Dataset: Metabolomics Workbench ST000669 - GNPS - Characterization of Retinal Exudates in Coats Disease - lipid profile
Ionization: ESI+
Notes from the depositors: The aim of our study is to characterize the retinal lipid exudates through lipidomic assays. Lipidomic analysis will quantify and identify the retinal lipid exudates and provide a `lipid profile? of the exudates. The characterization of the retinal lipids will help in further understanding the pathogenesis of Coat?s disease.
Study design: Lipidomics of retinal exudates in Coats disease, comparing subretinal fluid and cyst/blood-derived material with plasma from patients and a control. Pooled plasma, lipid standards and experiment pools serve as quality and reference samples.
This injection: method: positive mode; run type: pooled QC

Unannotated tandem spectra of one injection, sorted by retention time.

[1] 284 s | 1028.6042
```text
509.185[46]
565.247[82]
621.309[999]
638.335[368]
1028.610[111]
```

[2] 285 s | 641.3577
```text
511.188[103]
512.193[147]
567.254[43]
568.255[145]
623.315[46]
624.317[999]
```

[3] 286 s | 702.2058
```text
223.062[147]
266.997[119]
281.052[169]
297.082[103]
341.017[231]
355.069[642]
371.101[632]
429.088[402]
445.117[464]
519.139[35]
643.290[727]
644.293[617]
667.169[164]
702.210[999]
```

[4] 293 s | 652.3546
```text
509.187[131]
543.477[62]
565.250[74]
621.307[999]
635.520[76]
652.352[728]
```

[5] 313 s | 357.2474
```text
59.065[34]
93.072[23]
118.921[52]
136.933[20]
162.947[254]
176.953[38]
180.960[30]
184.068[22]
222.022[106]
236.233[95]
237.024[38]
256.957[37]
264.271[26]
284.266[18]
316.189[44]
320.874[26]
338.974[85]
340.221[20]
340.352[104]
348.245[413]
357.248[999]
```

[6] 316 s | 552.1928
```text
73.048[45]
207.031[292]
221.084[162]
223.063[641]
225.040[107]
239.097[53]
266.999[210]
281.049[583]
285.007[52]
297.083[130]
299.054[86]
313.113[103]
324.987[44]
341.017[283]
355.069[942]
371.099[999]
429.086[360]
445.118[533]
535.166[113]
552.197[754]
```

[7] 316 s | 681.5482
```text
468.464[21]
474.452[15]
492.475[20]
498.484[135]
621.312[12]
622.474[274]
681.545[999]
```

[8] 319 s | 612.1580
```text
207.031[122]
223.063[250]
266.998[92]
281.051[904]
297.082[568]
299.061[177]
355.069[892]
371.098[109]
373.078[115]
400.986[71]
457.012[36]
489.056[87]
505.081[89]
577.119[39]
595.134[195]
612.161[999]
```

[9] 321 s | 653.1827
```text
59.063[110]
119.086[999]
169.100[46]
413.270[91]
591.207[65]
636.317[45]
653.175[228]
653.191[289]
```

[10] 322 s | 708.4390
```text
88.113[124]
184.073[11]
369.352[9]
474.467[12]
475.471[10]
495.495[6]
501.488[18]
519.483[15]
524.500[13]
525.475[5]
525.502[52]
621.340[86]
648.493[26]
649.453[10]
649.490[109]
655.445[5]
678.469[13]
678.498[7]
691.499[8]
706.165[7]
706.197[5]
708.437[999]
```

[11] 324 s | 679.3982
```text
59.062[792]
184.073[999]
185.077[196]
186.076[62]
340.358[382]
621.342[381]
```

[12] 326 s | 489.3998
```text
59.062[247]
59.073[31]
72.088[15]
204.983[19]
317.111[23]
431.352[30]
472.330[89]
489.404[999]
```

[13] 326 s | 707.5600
```text
474.472[10]
494.488[16]
500.475[21]
518.496[18]
524.500[119]
648.491[211]
677.995[10]
707.562[999]
```

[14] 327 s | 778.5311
```text
184.074[212]
223.063[47]
266.998[36]
281.050[62]
283.050[34]
341.019[47]
342.016[37]
343.018[59]
355.069[130]
356.070[67]
357.066[115]
371.101[93]
372.102[70]
373.098[113]
413.265[245]
430.089[44]
431.082[85]
445.121[41]
447.120[64]
505.100[45]
743.184[88]
778.537[999]
```

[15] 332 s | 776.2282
```text
184.072[45]
207.032[19]
223.062[57]
266.998[64]
281.051[165]
297.082[58]
299.059[24]
341.015[121]
355.070[386]
371.101[386]
415.039[31]
429.088[204]
445.119[225]
503.106[150]
519.143[48]
717.451[26]
741.186[156]
741.220[23]
776.227[999]
```

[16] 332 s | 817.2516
```text
59.062[106]
179.108[62]
217.159[38]
219.174[249]
220.177[20]
260.164[28]
346.179[44]
564.314[22]
564.338[81]
632.304[36]
632.332[29]
688.376[20]
688.410[40]
723.550[30]
744.454[36]
757.481[32]
782.475[54]
782.502[36]
782.531[31]
800.500[37]
800.544[59]
817.249[999]
```

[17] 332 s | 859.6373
```text
413.265[999]
469.325[218]
469.363[87]
577.517[41]
799.527[96]
859.638[340]
```

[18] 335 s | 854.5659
```text
391.284[130]
447.339[60]
577.515[999]
837.540[112]
854.566[553]
```

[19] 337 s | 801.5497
```text
203.143[53]
219.173[999]
728.460[54]
784.521[286]
801.544[551]
```

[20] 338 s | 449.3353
```text
59.062[999]
431.380[127]
449.341[954]
```

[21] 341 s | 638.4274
```text
88.114[115]
271.206[46]
279.113[73]
335.179[44]
453.122[92]
509.182[320]
565.247[131]
621.306[999]
638.432[364]
```

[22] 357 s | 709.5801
```text
496.503[17]
526.515[163]
650.503[330]
709.578[999]
```

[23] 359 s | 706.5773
```text
184.073[315]
185.076[144]
186.078[119]
187.081[15]
706.580[999]
```

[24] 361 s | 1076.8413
```text
542.486[43]
666.481[159]
725.554[999]
726.562[89]
1076.837[725]
```

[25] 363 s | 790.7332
```text
184.073[259]
369.351[999]
404.388[333]
607.470[170]
703.572[130]
731.460[153]
756.550[114]
757.557[101]
780.550[64]
781.553[69]
782.565[81]
783.573[59]
```

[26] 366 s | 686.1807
```text
207.032[39]
223.063[116]
266.999[62]
281.051[212]
297.082[95]
341.017[55]
355.070[577]
371.101[379]
373.081[37]
429.088[140]
475.001[27]
563.076[30]
579.100[43]
669.155[55]
686.180[999]
```

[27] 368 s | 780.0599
```text
184.072[999]
596.470[87]
720.462[69]
```

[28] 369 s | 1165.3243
```text
184.072[54]
502.307[14]
703.469[22]
756.537[46]
756.560[39]
757.552[115]
758.534[31]
758.567[22]
766.529[27]
780.541[34]
781.535[14]
782.546[53]
782.569[80]
782.595[15]
783.568[124]
784.554[37]
804.546[22]
804.564[17]
805.542[31]
806.567[41]
1135.758[20]
1165.319[999]
```

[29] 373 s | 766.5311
```text
146.981[12]
184.073[51]
561.479[16]
580.533[36]
581.536[33]
583.466[72]
623.499[12]
624.502[22]
625.506[146]
703.568[12]
707.456[102]
708.550[6]
725.552[12]
726.565[7]
727.562[12]
756.555[8]
757.533[7]
766.530[999]
```

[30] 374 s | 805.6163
```text
146.982[75]
184.073[635]
600.503[139]
621.480[152]
622.485[868]
745.470[113]
746.474[999]
782.561[178]
```

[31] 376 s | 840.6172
```text
184.073[149]
782.565[999]
840.615[244]
```

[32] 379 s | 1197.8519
```text
184.073[122]
782.565[505]
783.570[250]
804.550[43]
805.554[45]
806.564[999]
807.566[597]
808.570[49]
1197.838[196]
```

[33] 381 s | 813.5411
```text
184.073[149]
185.072[23]
478.334[81]
514.276[12]
526.323[21]
550.333[41]
623.487[20]
628.537[46]
630.490[12]
640.259[11]
685.428[40]
772.514[9]
782.561[48]
783.569[11]
784.576[20]
785.434[17]
796.539[19]
796.563[18]
802.572[22]
808.587[14]
809.578[11]
813.544[999]
```

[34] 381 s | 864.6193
```text
184.073[128]
806.562[999]
```

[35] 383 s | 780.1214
```text
184.073[624]
185.075[77]
758.562[659]
759.567[999]
760.571[514]
```

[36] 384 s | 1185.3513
```text
184.073[154]
745.487[42]
758.559[268]
770.556[70]
780.542[122]
781.548[125]
782.561[999]
783.563[230]
784.561[66]
794.569[52]
796.564[46]
804.544[208]
805.550[195]
806.563[815]
807.560[60]
808.575[80]
828.546[86]
829.549[90]
830.569[92]
1185.348[282]
```

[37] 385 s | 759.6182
```text
86.098[40]
125.000[108]
184.072[999]
184.962[42]
185.075[428]
497.338[43]
757.143[125]
```

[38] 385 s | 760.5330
```text
125.000[57]
184.072[999]
185.076[537]
186.077[272]
758.141[69]
```

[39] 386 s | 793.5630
```text
184.073[999]
185.076[136]
621.484[71]
745.477[56]
758.566[291]
759.570[343]
760.572[282]
761.583[80]
780.550[114]
782.560[314]
783.564[51]
```

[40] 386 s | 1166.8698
```text
184.073[105]
758.565[999]
759.569[467]
782.564[502]
783.569[261]
```

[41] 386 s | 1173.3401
```text
184.073[169]
758.564[807]
759.550[46]
759.577[129]
780.554[384]
781.545[159]
782.564[999]
783.577[163]
804.546[181]
805.555[175]
806.561[521]
807.559[45]
808.568[81]
829.544[65]
830.533[48]
830.568[134]
1173.341[569]
```

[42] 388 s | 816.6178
```text
184.073[205]
758.565[999]
816.609[207]
```

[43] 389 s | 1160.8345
```text
184.073[168]
597.477[42]
721.473[64]
722.465[42]
745.470[56]
758.567[999]
759.572[322]
760.573[62]
770.567[44]
780.548[793]
781.552[470]
782.566[599]
783.572[158]
804.550[482]
805.553[198]
806.559[128]
1160.840[913]
```

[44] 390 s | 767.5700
```text
184.073[320]
626.519[68]
758.565[999]
759.569[859]
```

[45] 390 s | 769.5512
```text
184.072[377]
502.327[43]
580.537[73]
597.482[129]
721.476[167]
758.566[999]
759.570[111]
760.572[145]
761.570[112]
762.579[51]
769.560[485]
```

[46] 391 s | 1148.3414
```text
184.073[99]
597.484[49]
721.473[74]
758.566[814]
759.568[77]
780.548[999]
781.546[71]
1148.337[492]
```

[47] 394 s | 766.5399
```text
184.073[187]
339.289[52]
625.516[652]
758.565[270]
766.548[999]
```

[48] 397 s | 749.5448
```text
184.073[122]
266.283[44]
279.270[43]
364.261[364]
365.264[307]
385.274[745]
386.277[999]
508.281[45]
509.285[68]
608.511[352]
731.515[60]
```

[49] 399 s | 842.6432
```text
184.073[154]
784.580[999]
```

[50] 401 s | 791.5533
```text
184.073[999]
185.077[105]
758.567[320]
759.570[114]
782.567[448]
783.569[250]
784.583[91]
```

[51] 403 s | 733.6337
```text
184.073[999]
185.076[274]
186.077[111]
```

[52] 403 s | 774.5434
```text
184.072[109]
185.076[23]
385.272[248]
390.277[118]
508.278[17]
633.518[73]
758.564[23]
759.568[18]
772.579[15]
774.552[999]
```

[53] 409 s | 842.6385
```text
184.073[150]
784.579[999]
```

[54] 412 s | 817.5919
```text
184.073[187]
185.076[25]
758.524[75]
759.567[478]
808.572[39]
809.584[40]
817.583[999]
```

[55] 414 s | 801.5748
```text
184.074[999]
185.077[156]
186.075[46]
219.175[122]
385.274[63]
386.272[50]
417.291[78]
742.576[76]
743.574[938]
760.594[118]
761.604[54]
772.591[47]
774.583[94]
775.565[50]
784.555[56]
784.589[160]
794.589[57]
```

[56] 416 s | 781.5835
```text
184.073[599]
185.075[49]
760.581[773]
761.584[611]
781.582[999]
```

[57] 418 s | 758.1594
```text
184.073[999]
```

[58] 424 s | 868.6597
```text
184.073[135]
810.595[999]
```

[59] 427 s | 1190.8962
```text
184.073[201]
760.581[252]
761.582[130]
784.572[72]
786.596[999]
787.600[285]
788.599[45]
808.580[407]
809.582[242]
810.597[728]
811.602[237]
834.594[64]
1190.881[476]
```

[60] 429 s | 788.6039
```text
125.000[12]
184.073[282]
185.076[133]
186.078[57]
786.079[21]
788.601[999]
```

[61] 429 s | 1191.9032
```text
184.073[138]
760.584[41]
786.599[999]
787.601[542]
788.605[59]
809.584[59]
810.598[518]
811.602[264]
1191.886[101]
```

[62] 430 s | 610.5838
```text
59.062[188]
83.088[9]
311.261[36]
312.264[9]
339.278[28]
575.495[73]
575.523[73]
593.487[37]
593.503[25]
610.583[999]
```

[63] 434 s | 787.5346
```text
125.000[74]
184.073[999]
185.076[449]
785.082[115]
```
